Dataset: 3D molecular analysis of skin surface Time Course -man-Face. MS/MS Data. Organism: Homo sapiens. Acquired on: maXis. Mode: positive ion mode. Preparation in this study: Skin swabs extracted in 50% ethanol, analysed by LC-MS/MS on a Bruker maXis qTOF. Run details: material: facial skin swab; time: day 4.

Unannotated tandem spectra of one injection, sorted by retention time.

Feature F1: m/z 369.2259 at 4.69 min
369.2237 [33] | 367.2052 [100] | 367.1347 [30] | 351.2354 [42] | 351.1432 [41] | 348.2587 [33] | 313.1129 [28] | 301.9374 [34] | 291.1756 [30] | 278.9179 [47] | 257.1396 [34] | 241.2005 [32] | 202.1068 [33] | 184.0767 [31] | 179.1869 [32] | 175.1021 [28] | 139.1152 [43] | 105.0671 [30]

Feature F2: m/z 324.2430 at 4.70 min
322.1938 [93] | 321.3798 [67] | 305.2702 [70] | 304.2730 [70] | 298.8639 [45] | 285.2592 [78] | 283.1789 [55] | 279.1973 [85] | 266.2609 [47] | 263.2459 [100] | 223.1503 [67] | 211.1644 [65] | 198.1846 [57] | 167.1152 [75] | 137.0618 [63] | 129.0638 [77] | 123.0111 [52] | 120.0861 [65]

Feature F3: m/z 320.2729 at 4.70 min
303.2878 [73] | 302.2691 [86] | 301.9375 [76] | 295.2169 [53] | 291.9029 [75] | 284.2564 [100] | 278.1374 [86] | 277.2187 [47] | 266.2414 [63] | 261.9397 [37] | 256.8876 [82] | 224.1385 [67] | 206.1162 [88] | 205.1230 [59] | 139.0613 [96] | 136.1243 [78] | 87.0488 [39]

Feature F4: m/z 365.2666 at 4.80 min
363.2091 [50] | 349.1687 [77] | 325.1689 [49] | 315.3705 [44] | 308.2816 [51] | 293.2063 [53] | 278.9142 [58] | 263.2232 [58] | 262.2097 [100] | 252.7474 [52] | 241.2408 [51] | 240.2269 [86] | 238.2265 [44] | 207.1716 [49] | 162.8863 [57] | 139.1174 [45] | 126.0525 [49] | 88.9719 [58]

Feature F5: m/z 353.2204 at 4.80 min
351.2478 [33] | 351.2137 [100] | 351.1774 [63] | 351.1352 [36] | 339.2360 [42] | 337.2082 [32] | 335.2229 [37] | 333.1562 [46] | 315.0560 [66] | 311.2978 [48] | 246.1431 [49] | 187.1514 [33] | 181.9789 [30] | 167.1046 [33] | 157.1861 [49] | 110.0745 [32] | 107.0819 [37] | 105.9417 [37]

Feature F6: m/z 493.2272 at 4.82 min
491.2924 [88] | 473.3153 [65] | 472.2613 [93] | 471.1657 [77] | 437.3209 [81] | 435.2049 [86] | 428.8424 [67] | 417.2453 [75] | 404.7374 [93] | 375.2365 [61] | 365.2755 [75] | 335.1755 [60] | 319.1424 [100] | 305.1411 [60] | 303.1833 [65] | 224.9106 [82] | 223.0935 [67] | 219.1100 [61]

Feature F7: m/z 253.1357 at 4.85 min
251.1803 [48] | 251.1582 [62] | 238.2264 [49] | 237.2226 [52] | 237.1494 [41] | 236.2124 [100] | 235.0942 [49] | 215.1741 [49] | 213.0946 [66] | 213.0016 [95] | 191.1780 [46] | 171.1345 [67] | 149.1246 [75] | 142.1170 [59] | 137.1291 [82] | 105.0526 [66]

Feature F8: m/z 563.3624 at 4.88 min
547.0938 [76] | 529.3312 [81] | 517.3566 [54] | 469.7404 [66] | 389.1849 [79] | 371.1412 [100] | 362.9166 [57] | 319.1882 [65] | 291.1035 [54] | 283.8885 [54] | 264.1630 [54] | 236.1938 [71] | 223.1229 [63] | 217.1197 [78] | 171.1473 [56] | 167.1000 [84] | 125.0967 [68] | 125.0655 [69]

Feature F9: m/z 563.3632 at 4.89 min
561.3004 [100] | 505.2824 [58] | 491.7953 [62] | 485.0917 [54] | 467.7286 [64] | 392.2068 [53] | 359.2635 [54] | 313.1934 [54] | 288.2853 [56] | 271.1509 [57] | 251.1078 [56] | 249.1625 [76] | 249.1028 [64] | 245.1418 [58] | 227.1316 [64] | 219.0835 [53] | 158.0707 [54] | 144.0574 [56]

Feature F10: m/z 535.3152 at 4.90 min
533.2681 [100] | 532.3630 [56] | 515.3311 [55] | 491.2526 [55] | 487.2376 [57] | 453.1656 [73] | 369.1504 [68] | 349.2021 [59] | 324.1647 [53] | 320.1600 [53] | 309.2223 [55] | 306.2023 [59] | 299.0801 [73] | 284.1941 [72] | 283.0986 [53] | 233.1519 [71] | 227.1127 [56] | 143.1058 [55]

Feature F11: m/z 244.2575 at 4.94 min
240.7801 [100] | 228.1579 [58] | 226.1840 [87] | 225.1585 [94] | 207.1746 [73] | 205.0116 [54] | 166.1720 [75] | 148.8287 [67] | 135.0488 [15] | 105.0731 [81] | 76.9026 [87]

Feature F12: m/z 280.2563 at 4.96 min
278.2427 [37] | 278.1823 [100] | 265.2452 [52] | 263.2490 [50] | 250.2503 [42] | 248.2369 [43] | 240.7277 [45] | 219.0955 [36] | 201.0640 [49] | 193.1178 [58] | 186.1292 [44] | 166.0823 [55] | 161.1360 [37] | 157.9083 [43] | 154.8866 [35] | 147.9124 [51] | 136.0755 [49] | 95.0868 [40]
